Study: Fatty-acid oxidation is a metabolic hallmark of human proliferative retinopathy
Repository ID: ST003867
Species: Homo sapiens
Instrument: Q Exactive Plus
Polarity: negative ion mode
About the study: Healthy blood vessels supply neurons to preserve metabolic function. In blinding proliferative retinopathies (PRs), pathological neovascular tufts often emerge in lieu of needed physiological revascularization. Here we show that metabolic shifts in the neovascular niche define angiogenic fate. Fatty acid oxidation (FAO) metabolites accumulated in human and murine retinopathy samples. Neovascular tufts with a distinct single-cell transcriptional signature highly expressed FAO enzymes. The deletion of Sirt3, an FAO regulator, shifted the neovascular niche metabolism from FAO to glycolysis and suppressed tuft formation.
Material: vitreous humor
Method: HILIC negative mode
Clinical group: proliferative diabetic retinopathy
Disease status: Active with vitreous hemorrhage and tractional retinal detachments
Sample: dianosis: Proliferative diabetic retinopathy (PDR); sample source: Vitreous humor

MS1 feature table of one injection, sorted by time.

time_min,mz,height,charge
2.98,278.154,1.5e5,-
2.98,142.023,5.3e5,-
2.98,360.116,2.9e5,-
2.98,640.065,1.7e5,-
2.99,312.050,9.0e5,-
2.99,232.043,3.0e5,-
2.99,150.040,4.4e5,-
3.00,82.003,1.8e5,-
3.00,432.265,1.4e5,-
3.01,116.972,1.9e5,-
3.01,119.035,1.6e5,-
3.01,212.065,4.4e5,-
3.01,475.307,1.5e5,-
3.01,230.997,3.5e5,-
3.02,204.981,1.9e5,-
3.02,71.014,1.6e5,-
3.03,173.093,2.1e5,-
3.03,293.176,1.6e5,-
3.03,486.316,1.6e5,-
3.03,266.067,1.6e5,-
3.03,239.129,5.0e5,-
3.03,493.088,1.9e5,-
3.03,82.003,1.7e5,-
3.03,195.139,1.6e5,-
3.04,182.082,7.4e5,1
3.04,738.096,1.6e5,-
3.04,112.986,2.8e5,-
3.04,399.024,1.8e5,-
3.04,328.078,1.7e6,1
3.04,656.092,3.2e5,-
3.04,232.059,2.8e5,-
3.05,492.084,9.3e5,-
3.05,147.045,6.9e5,-
3.05,691.388,1.9e5,-
3.05,414.254,1.9e5,-
3.05,351.133,1.7e5,-
3.05,442.271,1.6e5,-
3.05,206.997,1.9e5,-
3.05,141.036,1.8e5,-
3.06,410.081,1.3e6,1
3.06,574.088,4.7e5,-
3.06,141.031,3.7e5,-
3.06,205.054,1.8e5,-
3.07,218.080,2.5e5,-
3.07,171.027,2.2e5,-
3.07,135.031,2.2e5,-
3.07,390.159,1.7e5,-
3.07,113.024,1.4e5,-
3.07,201.026,1.6e5,-
3.08,141.041,2.3e5,-
3.08,599.381,1.9e5,-
3.08,526.346,1.9e5,-
3.08,376.144,1.8e5,-
3.08,508.317,1.7e5,-
3.08,717.047,1.7e5,-
3.08,214.079,2.4e5,-
3.08,339.050,2.2e5,-
3.09,212.054,4.3e5,-
3.09,189.003,3.6e5,-
3.09,275.101,3.1e5,-
3.09,335.053,2.8e5,-
3.09,617.349,1.9e5,-
3.09,456.045,1.9e5,-
3.10,130.051,8.0e5,-
3.10,284.268,4.7e5,-
3.10,141.034,3.0e5,-
3.10,744.068,2.3e5,-
3.10,309.171,2.0e5,-
3.10,188.010,6.5e5,-
3.10,365.267,3.8e5,-
3.10,281.249,3.1e5,-
3.10,538.048,1.6e5,-
3.11,662.064,4.7e5,-
3.11,413.004,1.9e5,-
3.11,252.047,1.3e6,-
3.11,498.056,1.2e6,-
3.11,199.070,3.3e5,-
3.11,224.057,2.6e5,-
3.11,314.128,2.1e5,-
3.11,278.154,1.7e5,-
3.11,300.112,2.3e5,-
3.11,414.254,2.0e5,-
3.12,567.028,4.4e5,-
3.12,701.026,2.3e5,-
3.12,132.067,1.9e5,-
3.12,580.060,8.0e5,-
3.12,374.043,2.6e5,-
3.12,292.039,1.5e5,-
3.13,236.093,4.0e5,-
3.13,156.028,2.3e5,-
3.13,417.057,2.9e5,-
3.14,220.065,2.0e5,-
3.14,212.064,4.0e5,-
3.14,82.003,2.8e5,-
3.14,419.239,2.0e5,-
3.14,93.034,1.9e5,-
3.15,337.236,3.8e5,-
3.15,203.002,2.0e5,-
3.15,554.372,1.7e5,-
3.16,619.022,5.0e5,-
3.16,408.284,3.7e5,-
3.16,188.002,2.0e5,-
3.17,212.086,3.8e5,-
3.17,70.340,1.9e5,-
3.17,467.012,1.7e5,-
3.17,257.046,1.0e6,-
3.17,442.271,2.7e5,-
3.17,119.035,1.5e5,-
3.18,441.034,7.8e5,-
3.18,218.997,5.4e5,-
3.18,537.343,2.5e5,-
3.18,278.154,2.4e5,-
3.18,731.036,3.7e5,-
3.18,128.005,3.0e5,-
3.18,489.284,1.6e5,-
3.18,389.031,1.0e6,-
3.18,169.017,2.6e5,-
3.19,142.022,7.6e5,-
3.19,271.062,2.4e5,-
3.20,227.202,2.4e5,-
3.20,209.074,1.8e5,-
3.20,160.911,1.6e5,-
3.20,264.016,3.4e5,-
3.21,523.037,5.1e5,-
3.21,201.026,1.5e5,-
3.21,292.011,1.5e5,-
3.21,212.064,4.2e5,-
3.21,122.022,3.1e5,-
3.22,130.087,4.5e5,-
3.22,510.025,2.9e5,-
3.22,136.992,3.0e5,-
3.22,277.144,2.3e5,-
3.22,161.045,2.2e5,-
3.22,83.011,1.8e5,-
3.22,141.071,5.5e5,-
3.22,195.025,4.3e5,-
3.22,212.083,4.1e5,-
3.22,305.037,2.4e5,-
3.23,110.976,2.6e5,-
3.23,171.139,2.6e5,-
3.23,716.045,6.1e5,-
3.23,468.286,3.2e5,-
3.23,317.021,2.2e5,-
3.24,212.086,4.0e5,-
3.25,249.976,2.4e5,-
3.25,82.003,1.9e5,-
3.25,225.064,1.8e5,-
3.25,617.349,1.7e5,-
3.25,493.317,1.6e5,-
3.25,457.070,3.1e5,-
3.26,212.064,4.2e5,-
3.26,739.003,3.7e5,-
3.26,212.089,2.0e5,-
3.26,634.041,1.3e6,1
3.26,359.032,9.1e5,-
3.26,141.028,6.8e5,-
3.26,375.065,2.3e5,-
3.26,449.092,2.0e5,-
3.27,492.990,4.7e5,-
3.27,605.041,2.8e5,-
3.27,455.014,1.0e6,-
3.27,656.998,5.8e5,-
3.27,293.062,2.2e5,-
3.28,367.089,2.3e5,-
3.28,504.996,1.7e5,-
3.28,285.086,9.1e5,1
3.28,305.005,4.1e5,-
3.28,194.053,3.4e5,-
3.28,70.340,2.6e5,-
3.28,307.068,2.5e5,-
3.28,158.912,2.2e5,-
3.28,328.985,2.1e5,-
3.28,385.008,1.9e5,-
3.29,141.029,4.7e5,-
3.29,305.042,3.5e5,-
3.30,197.043,8.9e5,-
3.30,119.035,1.7e5,-
3.31,115.040,1.6e6,-
3.31,467.302,3.1e5,-
3.31,717.046,2.1e5,-
3.31,178.087,1.7e5,-
3.31,303.005,1.7e5,-
3.32,408.284,3.4e5,-
3.33,537.016,7.3e5,-
3.33,199.171,1.9e5,-
3.33,450.294,1.7e5,-
3.33,605.041,2.6e5,-
3.33,82.003,2.3e5,-
3.33,592.029,2.1e5,-
3.33,526.347,1.9e5,-
3.34,471.034,7.1e5,-
3.34,428.023,4.0e5,-
3.35,489.284,1.9e5,-
3.35,142.012,1.8e5,-
3.35,673.030,5.5e5,-
3.36,188.002,9.0e5,-
3.36,574.995,5.4e5,-
3.36,410.988,5.1e5,-
3.36,649.032,3.6e5,-
3.36,701.027,2.9e5,-
